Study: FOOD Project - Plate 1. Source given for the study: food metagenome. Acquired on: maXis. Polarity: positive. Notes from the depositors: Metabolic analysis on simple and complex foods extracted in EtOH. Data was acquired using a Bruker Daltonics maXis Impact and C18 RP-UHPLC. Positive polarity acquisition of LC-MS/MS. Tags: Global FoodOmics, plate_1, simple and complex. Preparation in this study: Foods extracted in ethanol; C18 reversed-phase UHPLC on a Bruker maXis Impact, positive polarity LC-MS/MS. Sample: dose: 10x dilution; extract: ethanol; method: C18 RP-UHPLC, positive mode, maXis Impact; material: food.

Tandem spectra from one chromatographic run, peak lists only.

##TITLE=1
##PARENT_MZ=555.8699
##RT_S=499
| Peak m/z | RA |
| --- | --- |
| 309.2833 | 1000 |
| 310.2867 | 250 |
| 89.0621 | 95 |
| 391.1976 | 51 |
| 133.0903 | 42 |
| 309.2169 | 38 |
| 265.2554 | 36 |
| 311.2898 | 33 |
| 69.0358 | 33 |
| 111.0498 | 32 |
| 305.1620 | 32 |
| 135.1185 | 32 |
| 97.1032 | 31 |
| 365.1122 | 31 |
| 121.1028 | 31 |
//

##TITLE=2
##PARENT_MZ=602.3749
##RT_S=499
| Peak m/z | RA |
| --- | --- |
| 309.2830 | 1000 |
| 310.2896 | 240 |
| 602.3797 | 169 |
| 365.1152 | 133 |
| 133.0891 | 107 |
| 144.0787 | 69 |
| 536.3321 | 64 |
//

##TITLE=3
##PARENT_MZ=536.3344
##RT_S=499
| Peak m/z | RA |
| --- | --- |
| 536.3342 | 1000 |
| 309.2842 | 318 |
| 310.2885 | 65 |
| 365.1105 | 30 |
| 89.0607 | 20 |
| 83.0871 | 18 |
| 99.0460 | 18 |
| 347.1743 | 14 |
| 521.2572 | 14 |
| 391.1992 | 13 |
| 109.1040 | 13 |
| 309.2247 | 13 |
| 133.0875 | 13 |
| 419.2337 | 13 |
| 95.0873 | 12 |
| 107.0891 | 12 |
//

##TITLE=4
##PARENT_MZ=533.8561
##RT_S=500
| Peak m/z | RA |
| --- | --- |
| 309.2823 | 1000 |
| 310.2867 | 229 |
| 95.0897 | 79 |
| 135.1212 | 62 |
| 97.1049 | 55 |
| 133.0865 | 51 |
| 365.1100 | 49 |
| 135.0089 | 44 |
| 149.1285 | 42 |
| 99.0466 | 41 |
| 109.1029 | 40 |
| 521.2653 | 39 |
| 366.1150 | 39 |
| 265.2543 | 35 |
| 391.2029 | 34 |
//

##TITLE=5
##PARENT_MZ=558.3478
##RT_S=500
| Peak m/z | RA |
| --- | --- |
| 558.3473 | 1000 |
| 309.2842 | 665 |
| 310.2890 | 225 |
| 177.1186 | 74 |
| 135.0058 | 44 |
| 365.1114 | 40 |
| 133.0865 | 38 |
| 80.9513 | 36 |
//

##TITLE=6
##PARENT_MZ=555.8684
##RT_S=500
| Peak m/z | RA |
| --- | --- |
| 309.2846 | 1000 |
| 310.2888 | 178 |
| 133.0886 | 119 |
| 365.1146 | 100 |
| 89.0629 | 78 |
| 265.2604 | 52 |
| 144.0769 | 46 |
| 177.1134 | 44 |
| 109.1041 | 44 |
//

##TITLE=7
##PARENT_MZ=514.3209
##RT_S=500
| Peak m/z | RA |
| --- | --- |
| 514.3215 | 1000 |
| 309.2838 | 327 |
| 310.2891 | 57 |
| 135.1179 | 45 |
| 511.3082 | 39 |
| 512.5135 | 34 |
| 283.2668 | 32 |
| 83.0882 | 32 |
| 99.0466 | 32 |
//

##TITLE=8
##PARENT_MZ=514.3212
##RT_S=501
| Peak m/z | RA |
| --- | --- |
| 514.3209 | 1000 |
| 309.2843 | 336 |
| 310.2841 | 67 |
| 135.0040 | 44 |
| 283.2645 | 30 |
| 133.0905 | 28 |
//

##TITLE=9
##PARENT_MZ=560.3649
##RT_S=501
| Peak m/z | RA |
| --- | --- |
| 560.3621 | 1000 |
| 309.2839 | 417 |
| 310.2899 | 108 |
| 558.3547 | 76 |
| 365.1103 | 37 |
| 89.0615 | 36 |
| 135.1184 | 35 |
| 123.1192 | 26 |
| 203.0569 | 26 |
| 353.3133 | 25 |
| 305.1674 | 24 |
| 349.1870 | 23 |
| 83.0844 | 22 |
| 265.2588 | 19 |
//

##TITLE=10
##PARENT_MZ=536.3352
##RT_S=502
| Peak m/z | RA |
| --- | --- |
| 309.2847 | 1000 |
| 536.3301 | 195 |
| 310.2894 | 166 |
| 365.1145 | 119 |
| 133.0860 | 100 |
| 177.1151 | 85 |
| 89.0607 | 70 |
| 309.2350 | 54 |
| 144.0786 | 48 |
| 163.1494 | 48 |
| 265.2509 | 45 |
//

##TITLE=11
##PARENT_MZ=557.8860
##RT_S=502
| Peak m/z | RA |
| --- | --- |
| 309.2841 | 1000 |
| 310.2883 | 196 |
| 89.0618 | 68 |
| 83.0879 | 67 |
| 437.2459 | 62 |
| 365.1123 | 60 |
| 177.1170 | 59 |
| 93.0729 | 52 |
| 349.1866 | 45 |
| 135.1237 | 39 |
//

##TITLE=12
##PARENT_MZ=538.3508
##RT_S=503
| Peak m/z | RA |
| --- | --- |
| 538.3502 | 1000 |
| 309.2833 | 404 |
| 310.2875 | 141 |
| 365.1131 | 80 |
| 177.1163 | 41 |
| 349.1841 | 41 |
| 133.0893 | 39 |
| 311.2883 | 31 |
| 536.3412 | 25 |
| 135.0037 | 24 |
| 265.2575 | 19 |
//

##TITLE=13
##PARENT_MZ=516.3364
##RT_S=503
| Peak m/z | RA |
| --- | --- |
| 516.3342 | 1000 |
| 309.2843 | 508 |
| 513.8265 | 62 |
| 310.2862 | 48 |
| 514.3206 | 40 |
| 177.1159 | 39 |
| 81.0721 | 38 |
| 144.0779 | 33 |
| 513.3169 | 33 |
//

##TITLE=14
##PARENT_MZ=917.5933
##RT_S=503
| Peak m/z | RA |
| --- | --- |
| 917.5962 | 1000 |
| 310.2866 | 46 |
| 309.2821 | 45 |
| 365.1120 | 20 |
| 311.2899 | 14 |
//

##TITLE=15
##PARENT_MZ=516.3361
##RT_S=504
| Peak m/z | RA |
| --- | --- |
| 516.3357 | 1000 |
| 309.2831 | 396 |
| 310.2839 | 78 |
//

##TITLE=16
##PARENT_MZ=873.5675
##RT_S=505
| Peak m/z | RA |
| --- | --- |
| 873.5690 | 1000 |
| 309.2877 | 36 |
| 310.2885 | 31 |
| 365.1103 | 21 |
//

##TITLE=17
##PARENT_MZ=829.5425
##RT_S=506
| Peak m/z | RA |
| --- | --- |
| 829.5394 | 1000 |
| 184.0766 | 132 |
| 309.2893 | 67 |
| 310.2951 | 62 |
//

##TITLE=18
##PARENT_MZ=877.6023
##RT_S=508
| Peak m/z | RA |
| --- | --- |
| 877.5992 | 1000 |
| 309.2830 | 66 |
| 310.2859 | 50 |
| 133.0897 | 11 |
| 365.1117 | 11 |
| 89.0634 | 10 |
| 311.2941 | 9 |
| 874.5626 | 8 |
| 874.6522 | 7 |
| 873.6617 | 6 |
//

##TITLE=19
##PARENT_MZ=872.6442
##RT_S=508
| Peak m/z | RA |
| --- | --- |
| 309.2837 | 1000 |
| 310.2872 | 240 |
| 872.6423 | 144 |
| 133.0890 | 109 |
| 177.1151 | 59 |
| 89.0635 | 40 |
| 855.6132 | 39 |
| 353.3116 | 38 |
| 311.2870 | 34 |
//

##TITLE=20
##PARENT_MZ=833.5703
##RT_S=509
| Peak m/z | RA |
| --- | --- |
| 833.5732 | 1000 |
| 309.2850 | 56 |
| 310.2849 | 56 |
| 830.5343 | 16 |
| 311.2918 | 14 |
| 830.6382 | 11 |
| 89.0629 | 9 |
| 133.0863 | 8 |
| 365.1066 | 8 |
| 830.6031 | 7 |
//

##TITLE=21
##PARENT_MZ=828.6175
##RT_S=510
| Peak m/z | RA |
| --- | --- |
| 309.2836 | 1000 |
| 310.2870 | 266 |
| 133.0891 | 105 |
| 828.6151 | 83 |
| 89.0614 | 63 |
| 177.1129 | 59 |
| 311.2938 | 39 |
| 184.0761 | 38 |
| 353.3082 | 35 |
| 811.5800 | 32 |
//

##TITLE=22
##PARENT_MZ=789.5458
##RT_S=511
| Peak m/z | RA |
| --- | --- |
| 789.5462 | 1000 |
| 184.0751 | 85 |
| 309.2864 | 42 |
| 310.2839 | 37 |
| 365.1120 | 21 |
| 786.5195 | 16 |
| 311.2902 | 16 |
| 603.5392 | 14 |
| 606.5628 | 14 |
//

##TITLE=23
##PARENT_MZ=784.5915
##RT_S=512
| Peak m/z | RA |
| --- | --- |
| 309.2845 | 1000 |
| 184.0748 | 230 |
| 310.2847 | 178 |
| 133.0881 | 151 |
| 784.5871 | 71 |
| 177.1166 | 53 |
//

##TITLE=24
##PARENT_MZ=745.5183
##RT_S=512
| Peak m/z | RA |
| --- | --- |
| 745.5173 | 1000 |
| 365.1073 | 51 |
| 310.2874 | 27 |
| 309.2823 | 22 |
//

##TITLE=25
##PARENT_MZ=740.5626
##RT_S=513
| Peak m/z | RA |
| --- | --- |
| 309.2849 | 1000 |
| 310.2886 | 186 |
| 740.5577 | 73 |
| 365.1112 | 49 |
| 177.1142 | 43 |
| 498.3937 | 41 |
| 507.4240 | 38 |
| 309.2369 | 35 |
//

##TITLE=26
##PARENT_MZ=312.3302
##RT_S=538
| Peak m/z | RA |
| --- | --- |
| 312.3308 | 1000 |
| 88.0781 | 149 |
| 310.3165 | 45 |
//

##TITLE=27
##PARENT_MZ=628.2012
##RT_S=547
| Peak m/z | RA |
| --- | --- |
| 355.0749 | 1000 |
| 299.0669 | 531 |
| 223.0661 | 458 |
| 356.0733 | 326 |
| 285.0138 | 304 |
| 359.0374 | 258 |
| 371.1076 | 215 |
| 225.0465 | 199 |
| 357.0736 | 188 |
| 300.0666 | 177 |
| 429.0934 | 162 |
| 224.0663 | 130 |
| 373.1017 | 103 |
| 286.0173 | 100 |
| 301.0665 | 100 |
| 372.1069 | 100 |
| 167.0575 | 94 |
| 360.0244 | 94 |
//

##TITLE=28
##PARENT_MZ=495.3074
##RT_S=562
| Peak m/z | RA |
| --- | --- |
| 495.3058 | 1000 |
| 184.8911 | 26 |
| 365.1112 | 24 |
//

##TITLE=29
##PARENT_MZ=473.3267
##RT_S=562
| Peak m/z | RA |
| --- | --- |
| 361.1980 | 1000 |
| 305.1334 | 563 |
| 362.2020 | 297 |
| 417.2613 | 253 |
| 249.0681 | 197 |
| 306.1393 | 114 |
| 418.2634 | 74 |
| 250.0715 | 49 |
| 473.3241 | 38 |
| 363.2012 | 38 |
//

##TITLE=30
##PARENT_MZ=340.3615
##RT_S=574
| Peak m/z | RA |
| --- | --- |
| 340.3620 | 1000 |
| 88.0789 | 109 |
| 184.8906 | 15 |
//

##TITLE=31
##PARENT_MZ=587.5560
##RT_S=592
| Peak m/z | RA |
| --- | --- |
| 587.5563 | 1000 |
| 365.1090 | 216 |
| 90.9784 | 52 |
| 366.1110 | 46 |
| 558.0245 | 42 |
//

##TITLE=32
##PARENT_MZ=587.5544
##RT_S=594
| Peak m/z | RA |
| --- | --- |
| 587.5552 | 1000 |
| 365.1098 | 143 |
| 203.0557 | 36 |
| 184.8936 | 28 |
//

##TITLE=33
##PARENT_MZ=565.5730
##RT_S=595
| Peak m/z | RA |
| --- | --- |
| 282.2824 | 1000 |
| 310.3145 | 887 |
| 299.3080 | 424 |
| 327.3378 | 361 |
| 311.3163 | 278 |
| 309.3273 | 191 |
| 281.3013 | 182 |
| 283.2871 | 180 |
| 365.1086 | 154 |
| 565.5712 | 123 |
| 300.3137 | 73 |
| 328.3398 | 41 |
| 284.2857 | 40 |
//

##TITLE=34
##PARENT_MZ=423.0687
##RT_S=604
| Peak m/z | RA |
| --- | --- |
| 365.1086 | 1000 |
| 203.0549 | 431 |
| 185.0416 | 164 |
| 184.8937 | 98 |
| 321.1453 | 78 |
| 366.1199 | 60 |
| 421.2269 | 55 |
| 204.0643 | 47 |
//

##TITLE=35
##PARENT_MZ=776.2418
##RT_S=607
| Peak m/z | RA |
| --- | --- |
| 355.0718 | 1000 |
| 299.0637 | 460 |
| 223.0658 | 396 |
| 371.1037 | 369 |
| 356.0753 | 299 |
| 359.0291 | 263 |
| 429.0912 | 239 |
| 357.0680 | 223 |
| 285.0130 | 192 |
| 360.0302 | 134 |
| 297.0819 | 132 |
| 372.1053 | 126 |
| 167.0568 | 122 |
| 225.0446 | 115 |
| 281.0522 | 113 |
| 365.1067 | 110 |
| 91.0591 | 84 |
| 300.0665 | 82 |
//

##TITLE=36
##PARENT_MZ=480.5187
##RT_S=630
| Peak m/z | RA |
| --- | --- |
| 480.5178 | 1000 |
| 365.1119 | 124 |
| 256.2656 | 71 |
| 203.0553 | 41 |
| 228.2348 | 36 |
| 366.1093 | 25 |
| 185.0413 | 23 |
| 257.2731 | 21 |
//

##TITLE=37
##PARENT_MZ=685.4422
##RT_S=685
| Peak m/z | RA |
| --- | --- |
| 685.4403 | 1000 |
| 216.9224 | 23 |
//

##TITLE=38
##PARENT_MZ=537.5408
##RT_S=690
| Peak m/z | RA |
| --- | --- |
| 282.2809 | 1000 |
| 283.2838 | 224 |
| 299.3084 | 206 |
| 281.2963 | 170 |
| 300.3132 | 64 |
| 129.9882 | 54 |
| 537.5417 | 35 |
//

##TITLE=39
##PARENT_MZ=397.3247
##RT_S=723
| Peak m/z | RA |
| --- | --- |
| 379.3166 | 1000 |
| 380.3156 | 304 |
| 397.3234 | 246 |
| 381.3091 | 93 |
| 135.0059 | 84 |
| 321.3280 | 68 |
| 379.2632 | 54 |
//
